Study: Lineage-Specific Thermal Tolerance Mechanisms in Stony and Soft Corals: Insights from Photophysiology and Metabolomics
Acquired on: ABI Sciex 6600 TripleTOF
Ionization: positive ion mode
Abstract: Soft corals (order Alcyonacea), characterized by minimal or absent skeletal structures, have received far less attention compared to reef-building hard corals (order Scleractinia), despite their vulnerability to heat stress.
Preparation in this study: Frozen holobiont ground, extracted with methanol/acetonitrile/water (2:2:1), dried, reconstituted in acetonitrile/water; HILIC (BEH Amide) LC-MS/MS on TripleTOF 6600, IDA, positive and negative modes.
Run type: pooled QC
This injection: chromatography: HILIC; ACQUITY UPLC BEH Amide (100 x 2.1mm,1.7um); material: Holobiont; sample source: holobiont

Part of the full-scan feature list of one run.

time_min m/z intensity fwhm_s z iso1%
0.41 917.341 2.0e7 5 1 60
0.41 654.214 2.0e7 3 1 30
0.41 542.199 1.6e7 3 1 22
0.42 521.188 6.2e8 3 1 26
0.42 678.225 1.6e8 3 1 28
0.42 424.146 1.2e8 3 1 18
0.42 764.261 4.4e7 5 1 38
0.42 750.246 4.1e7 3 1 36
0.42 528.183 3.7e7 3 1 29
0.42 413.167 3.6e7 3 1 21
0.42 491.177 3.1e7 2 1 19
0.44 664.210 2.0e8 3 1 30
0.44 778.277 1.5e8 3 1 38
0.44 507.172 1.1e8 3 1 24
0.44 792.293 9.5e7 3 1 42
0.44 625.199 4.8e7 4 1 34
0.44 593.209 3.5e7 3 1 28
0.44 607.224 2.4e7 5 1 31
0.44 650.194 2.4e7 3 - -
0.44 356.145 2.4e7 3 - -
0.44 412.135 1.7e7 3 - -
0.44 632.184 1.7e7 3 1 37
0.45 553.178 1.0e8 3 1 27
0.45 669.225 7.8e7 4 1 35
0.45 489.198 6.8e7 3 1 27
0.45 683.241 5.4e7 4 1 35
0.45 662.231 2.4e7 3 1 29
0.45 496.156 1.8e7 3 - -
0.45 579.206 1.7e7 3 1 28
0.46 539.162 1.4e8 3 1 23
0.46 667.246 9.4e7 3 1 30
0.46 576.261 9.1e7 3 1 38
0.46 396.140 5.8e7 3 - -
0.46 639.214 4.5e7 5 1 27
0.46 901.346 4.2e7 3 1 47
0.46 732.272 3.8e7 3 1 30
0.46 887.330 3.1e7 3 1 48
0.46 454.157 3.0e7 3 1 22
0.46 468.161 2.1e7 4 1 18
0.47 653.230 1.7e8 3 1 32
0.47 762.283 1.1e8 3 1 43
0.47 776.298 1.0e8 3 1 39
0.47 537.183 7.4e7 3 1 24
0.47 718.257 3.1e7 3 1 33
0.47 933.335 2.2e7 3 1 47
0.48 822.304 1.7e8 3 1 42
0.48 836.319 1.1e8 3 1 45
0.48 651.251 8.3e7 5 1 33
0.48 637.235 7.5e7 3 1 31
0.48 565.214 6.8e7 3 1 30
0.48 707.289 6.2e7 3 1 34
0.48 808.288 6.0e7 3 1 38
0.48 947.351 5.8e7 3 1 48
0.48 961.367 3.6e7 3 1 55
0.48 551.198 3.5e7 3 1 24
0.48 523.167 3.1e7 3 - -
0.48 693.272 2.8e7 3 - -
0.48 544.177 2.2e7 3 - -
0.48 558.193 1.7e7 3 - -
0.48 890.329 1.6e7 3 1 49
0.49 582.241 1.3e8 3 1 28
0.49 697.256 7.4e7 3 1 31
0.49 568.225 5.3e7 3 - -
0.49 711.272 4.6e7 3 1 40
0.49 765.282 2.4e7 3 1 42
0.50 804.329 2.2e8 2 1 42
0.50 790.314 1.9e8 2 1 42
0.50 950.387 1.3e8 2 - -
0.50 1047.404 7.8e7 3 1 56
0.51 665.267 8.0e8 3 1 35
0.51 679.282 7.6e8 3 1 35
0.51 825.339 3.2e8 2 1 43
0.51 936.371 3.2e8 2 1 45
0.51 922.355 1.9e8 3 1 45
0.51 635.256 4.1e7 3 1 35
0.51 701.264 4.0e7 3 1 31
0.51 649.271 4.0e7 3 - -
0.51 779.298 3.5e7 2 1 35
0.51 647.256 3.2e7 2 - -
0.51 908.339 2.2e7 2 - -
0.51 717.238 1.7e7 2 - -
0.52 811.324 8.2e8 3 1 42
0.52 540.219 7.7e8 4 1 27
0.52 797.308 5.9e8 3 1 39
0.52 554.234 5.4e8 3 1 28
0.52 695.276 6.5e7 3 1 35
0.52 654.251 6.4e7 3 1 31
0.52 781.313 5.2e7 3 - -
0.52 640.235 5.2e7 9 1 27
0.52 767.297 4.0e7 3 1 32
0.52 633.240 3.2e7 3 - -
0.52 550.223 2.8e7 3 - -
0.52 806.307 2.7e7 3 1 32
0.52 88.590 2.3e7 2 - -
0.52 671.354 2.2e7 2 - -
0.52 795.329 1.7e7 3 - -
0.53 686.276 1.1e9 3 - -
0.53 672.261 9.3e8 3 1 34
0.53 700.292 3.1e8 3 - -
0.53 688.283 9.5e7 2 1 18
0.53 681.261 7.8e7 3 - -
0.53 546.306 5.8e7 3 1 35
0.53 656.266 4.9e7 2 1 25
0.53 662.317 4.5e7 3 1 40
0.53 74.696 4.0e7 3 - -
0.53 510.209 3.3e7 5 1 34
0.53 519.307 3.3e7 3 1 29
0.53 524.225 3.3e7 3 1 28
0.53 560.322 1.9e7 2 - -
0.54 415.171 2.4e9 4 1 21
0.54 429.187 1.6e9 3 1 23
0.54 556.214 1.2e8 4 1 31
0.54 370.149 6.0e7 4 1 19
0.54 570.229 5.4e7 4 1 35
0.54 399.178 5.4e7 3 - -
0.54 642.250 4.3e7 5 1 31
0.54 384.177 3.5e7 3 - -
0.54 384.165 3.0e7 3 - -
0.54 369.165 3.0e7 3 - -
0.54 604.312 2.8e7 3 1 35
0.54 451.169 2.7e7 3 1 20
0.54 543.221 2.3e7 3 1 38
0.56 561.229 9.7e8 3 1 26
0.56 304.139 3.5e8 5 1 14
0.56 575.245 1.9e8 3 1 28
0.56 529.204 9.1e7 3 1 27
0.56 385.161 6.6e7 5 - -
0.56 745.354 1.9e7 3 1 55
0.56 341.134 1.6e7 4 - -
0.57 547.213 1.2e9 3 1 27
0.57 620.307 3.2e8 2 1 35
0.57 515.187 1.2e8 3 1 55
0.57 634.322 8.8e7 3 1 36
0.57 614.256 8.5e7 3 1 29
0.57 560.286 7.9e7 3 1 36
0.57 562.301 6.9e7 2 1 37
0.57 517.203 6.1e7 3 1 17
0.57 542.198 5.5e7 4 1 25
0.57 515.223 5.1e7 3 1 22
0.57 456.198 3.9e7 3 - -
0.57 424.171 3.7e7 5 1 19
0.57 410.155 3.0e7 7 1 22
0.57 542.275 2.9e7 3 - -
0.57 531.219 2.4e7 3 1 23
0.57 483.197 2.1e7 3 - -
0.57 576.317 1.8e7 3 - -
0.57 461.213 1.8e7 2 - -
0.58 533.198 3.9e8 5 1 25
0.58 391.150 3.0e8 2 - -
0.58 501.208 1.3e8 3 1 25
0.58 600.240 1.0e8 3 1 29
0.58 297.185 9.3e7 3 1 22
0.58 533.253 6.7e7 3 1 30
0.58 528.183 6.1e7 3 - -
0.58 315.195 3.4e7 3 - -
0.58 386.135 2.9e7 2 - -
0.58 469.182 2.7e7 3 - -
0.58 519.182 2.5e7 3 - -
0.58 514.167 2.4e7 3 - -
0.58 213.076 2.4e7 4 - -
0.58 447.197 2.2e7 3 - -
0.58 487.192 1.9e7 3 - -
0.58 199.060 1.8e7 5 - -
0.58 472.193 1.7e7 4 - -
0.58 524.188 1.6e7 3 - -
0.58 501.173 1.6e7 3 1 46
0.59 290.123 7.4e8 4 1 13
0.59 258.097 3.3e8 4 1 12
0.59 154.013 8.2e7 5 - -
0.59 783.293 8.1e7 3 1 41
0.59 212.055 7.0e7 4 1 10
0.59 136.003 4.4e7 5 - -
0.59 180.029 4.1e7 8 - -
0.59 228.087 2.8e7 4 - -
0.59 411.176 2.7e7 5 - -
0.59 184.060 2.5e7 4 - -
0.59 276.108 2.2e7 3 - -
0.59 353.243 1.9e7 4 - -
0.59 423.175 1.8e7 3 - -
0.59 260.113 1.7e7 3 - -
0.59 586.225 1.6e7 3 - -
0.59 499.192 1.6e7 7 1 26
0.60 658.246 5.4e8 3 1 30
0.60 182.045 3.0e8 3 1 9
0.60 489.208 2.4e8 3 1 22
0.60 168.029 2.1e8 3 - -
0.60 286.128 1.2e8 3 - -
0.60 196.060 1.2e8 3 - -
0.60 376.160 1.1e8 2 - -
0.60 226.071 7.5e7 8 - -
0.60 150.019 5.4e7 2 - -
0.60 647.257 3.1e7 3 - -
0.60 445.182 3.1e7 5 1 20
0.60 242.102 2.8e7 3 - -
0.60 393.321 2.4e7 2 - -
0.60 73.139 2.4e7 3 - -
0.60 457.182 2.4e7 3 - -
0.61 522.208 5.1e8 3 1 25
0.61 475.192 5.0e8 3 1 23
0.61 272.113 4.7e8 3 1 14
0.61 557.245 1.5e8 3 1 27
0.61 633.241 8.8e7 3 1 32
0.61 644.230 5.3e7 3 1 27
0.61 668.279 4.7e7 2 - -
0.61 337.248 4.5e7 5 1 17
0.61 392.144 3.7e7 5 - -
0.61 492.198 3.6e7 3 - -
0.61 415.208 3.1e7 3 - -
0.61 371.145 2.9e7 3 - -
0.61 494.213 2.8e7 3 - -
0.61 476.167 2.8e7 3 1 20
0.61 598.224 2.7e7 5 - -
0.61 562.201 2.2e7 3 1 27
0.61 450.187 2.1e7 3 - -
0.61 628.235 1.8e7 5 1 40
0.61 358.150 1.6e7 3 - -
0.62 397.160 1.8e9 3 1 19
0.62 508.193 8.5e8 3 1 25
0.62 240.180 6.1e8 2 1 10
0.62 351.119 3.2e8 4 1 16
0.62 427.171 2.5e8 2 - -
0.62 543.230 2.4e8 3 1 25
0.62 223.154 2.1e8 2 - -
0.62 432.198 2.1e8 3 1 20
0.62 365.134 1.5e8 3 1 21
0.62 437.153 9.2e7 3 1 20
0.62 103.075 8.4e7 2 - -
0.62 454.374 8.3e7 2 - -
0.62 367.150 7.8e7 3 1 15
0.62 325.139 6.5e7 3 1 11
0.62 245.136 5.4e7 2 - -
0.62 369.166 5.3e7 3 - -
0.62 395.145 5.1e7 3 - -
0.62 446.213 4.9e7 3 1 16
0.62 336.119 4.9e7 3 - -
0.62 319.092 4.9e7 3 1 16
0.62 461.177 4.7e7 3 - -
0.62 478.182 4.5e7 3 - -
0.62 480.198 4.4e7 3 - -
0.62 548.186 4.3e7 3 - -
0.62 307.129 3.9e7 4 1 15
0.62 462.151 3.9e7 3 - -
0.62 291.098 3.1e7 3 - -
0.62 453.127 3.0e7 3 - -
0.62 353.171 2.8e7 3 - -
0.62 436.172 2.5e7 3 - -
0.62 584.209 2.3e7 3 - -
0.62 409.160 2.0e7 3 - -
0.62 404.145 2.0e7 4 1 25
0.62 464.203 1.6e7 2 - -
0.63 279.098 9.7e7 5 1 12
0.63 323.124 8.2e7 5 1 18
0.63 344.134 6.7e7 3 - -
0.63 578.296 4.6e7 2 1 28
0.63 322.103 4.2e7 3 - -
0.63 494.177 4.1e7 3 - -
0.63 542.275 3.8e7 3 - -
0.63 413.154 3.4e7 3 - -
0.63 247.071 2.5e7 4 - -
0.63 189.029 1.6e7 4 - -
0.63 294.097 1.6e7 4 - -
0.64 383.145 2.6e9 3 1 18
0.64 337.103 4.9e8 3 1 16
0.64 418.182 3.1e8 3 1 19
0.64 401.156 2.2e8 3 1 17
0.64 503.188 1.7e8 2 1 23
0.64 265.082 1.6e8 3 1 14
0.64 441.336 1.5e8 3 1 30
0.64 442.182 1.4e8 3 1 18
0.64 309.108 1.4e8 3 1 16
0.64 165.091 1.3e8 3 - -
0.64 423.137 1.3e8 4 - -
0.64 353.134 1.3e8 3 1 16
0.64 355.150 1.1e8 3 1 14
0.64 311.124 1.1e8 3 - -
0.64 277.082 9.2e7 4 1 15
0.64 400.172 8.6e7 3 1 18
0.64 293.113 8.1e7 3 1 15
0.64 498.400 8.1e7 2 1 26
0.64 542.427 7.0e7 3 - -
0.64 339.155 6.7e7 3 1 16
0.64 414.187 6.5e7 3 - -
0.64 428.166 6.3e7 5 1 17
0.64 305.077 5.1e7 3 1 13
0.64 485.177 4.5e7 3 1 23
0.64 233.056 4.3e7 4 1 13
0.64 439.111 3.9e7 4 - -
0.64 459.347 3.8e7 3 1 33
0.64 235.071 3.1e7 3 - -
0.64 444.199 3.1e7 3 - -
0.64 388.171 2.8e7 3 - -
0.64 382.161 2.7e7 3 - -
0.64 307.092 2.5e7 5 - -
0.64 346.274 2.3e7 3 - -
0.64 295.092 2.3e7 4 - -
0.64 323.088 2.1e7 4 - -
0.64 285.108 1.9e7 4 - -
0.64 458.213 1.8e7 4 - -
0.64 453.150 1.8e7 3 - -
0.64 412.171 1.8e7 4 - -
0.64 263.066 1.6e7 3 - -
0.66 377.305 1.5e8 3 - -
0.66 349.274 1.4e8 3 - -
0.66 369.129 1.2e8 3 1 17
0.66 312.119 9.2e7 3 - -
0.66 267.098 7.9e7 4 1 14
0.66 526.203 7.2e7 4 1 29
0.66 168.066 6.0e7 3 1 8
0.66 333.242 4.9e7 3 1 23
0.66 289.139 4.9e7 3 1 10
0.66 302.135 3.7e7 3 - -
0.66 271.129 3.4e7 3 - -
0.66 378.129 3.3e7 5 1 22
0.66 140.034 3.1e7 4 - -
0.66 457.331 3.0e7 4 1 32
0.66 469.181 2.7e7 3 1 19
0.66 331.227 2.7e7 3 - -
0.66 473.177 2.5e7 3 - -
0.66 154.050 2.2e7 3 - -
0.66 253.082 2.0e7 5 - -
0.66 367.285 2.0e7 3 - -
0.66 510.248 1.9e7 3 - -
0.66 335.258 1.8e7 3 - -
0.66 98.984 1.7e7 3 - -
0.66 439.320 1.6e7 4 1 44
0.67 407.292 4.6e7 3 1 23
0.67 298.090 3.8e7 7 - -
0.67 358.161 2.2e7 3 - -
0.67 246.097 2.2e7 3 - -
0.68 275.124 1.2e8 4 1 11
0.68 257.113 4.2e7 3 1 14
0.69 384.176 2.4e7 10 1 18
0.70 679.282 5.6e7 11 1 36
0.70 797.309 2.7e7 10 - -
0.70 811.325 2.2e7 10 1 37
0.70 549.219 2.1e7 9 1 32
0.70 356.352 1.6e7 5 - -
0.71 330.337 1.1e8 7 1 23
0.71 665.267 8.6e7 11 1 34
0.71 358.368 4.6e7 13 1 25
0.73 271.092 4.0e7 4 1 13
0.75 419.166 2.9e7 4 1 16
0.76 302.305 6.8e7 9 1 21
0.78 630.479 1.8e7 4 - -
0.79 372.384 3.8e7 9 1 27
0.79 612.240 1.9e7 6 1 31
0.79 633.452 1.7e7 5 1 41
0.80 331.227 2.1e7 5 1 25
0.80 438.358 1.8e7 5 1 34
0.80 812.531 1.7e7 5 1 51
0.81 607.436 4.5e7 5 1 42
0.81 333.242 4.2e7 5 1 24
0.81 298.103 4.1e7 13 1 11
0.81 786.515 3.5e7 5 1 51
0.81 344.352 3.1e7 8 1 23
0.81 609.451 2.8e7 5 1 46
0.81 598.225 2.6e7 9 1 30
0.82 378.191 1.6e8 3 1 21
0.82 674.505 2.6e7 3 1 34
0.82 788.529 2.2e7 4 1 45
0.82 335.258 1.8e7 5 1 21
0.84 718.531 2.9e7 3 1 39
0.84 303.119 2.5e7 11 1 13
0.85 483.209 2.4e7 9 1 21
0.86 411.311 4.4e7 4 1 25
0.86 289.139 3.9e7 3 1 12
0.86 284.088 1.7e7 4 - -
0.86 271.129 1.7e7 3 - -
0.88 377.305 7.6e7 7 1 25
0.88 762.558 2.0e7 5 1 39
0.89 395.316 3.3e7 5 1 25
0.92 275.124 1.0e8 5 1 12
0.92 383.279 9.2e7 5 1 24
0.92 257.113 2.9e7 5 1 11
0.93 381.300 2.7e7 5 1 24
0.93 319.150 1.6e7 6 1 13
0.94 349.274 1.4e8 6 1 25
0.95 367.284 7.3e7 6 1 23
0.95 358.161 5.9e7 7 1 16
0.96 395.145 2.3e7 5 1 19
0.97 473.177 1.6e7 8 1 24
0.98 165.091 1.8e7 5 - -
1.00 129.066 1.6e7 8 - -
1.01 203.103 5.5e7 7 1 9
1.01 246.097 3.3e7 5 1 12
1.02 438.358 2.6e7 4 1 31
1.03 411.311 2.2e7 5 1 30
1.08 356.352 3.0e7 7 1 25
1.09 358.368 9.2e7 7 1 26
1.11 291.229 3.1e7 7 1 16
1.12 383.279 4.5e7 5 1 26
1.14 330.337 3.2e8 7 1 21
1.14 83.060 2.3e7 90 - -
1.16 407.292 7.5e7 9 1 25
1.16 526.203 3.2e7 20 1 25
1.17 374.363 2.4e7 7 1 25
1.19 302.305 2.9e8 7 1 20
1.23 346.332 2.3e7 8 1 25
1.26 274.274 9.3e8 7 1 18
1.30 318.300 2.7e8 7 1 20
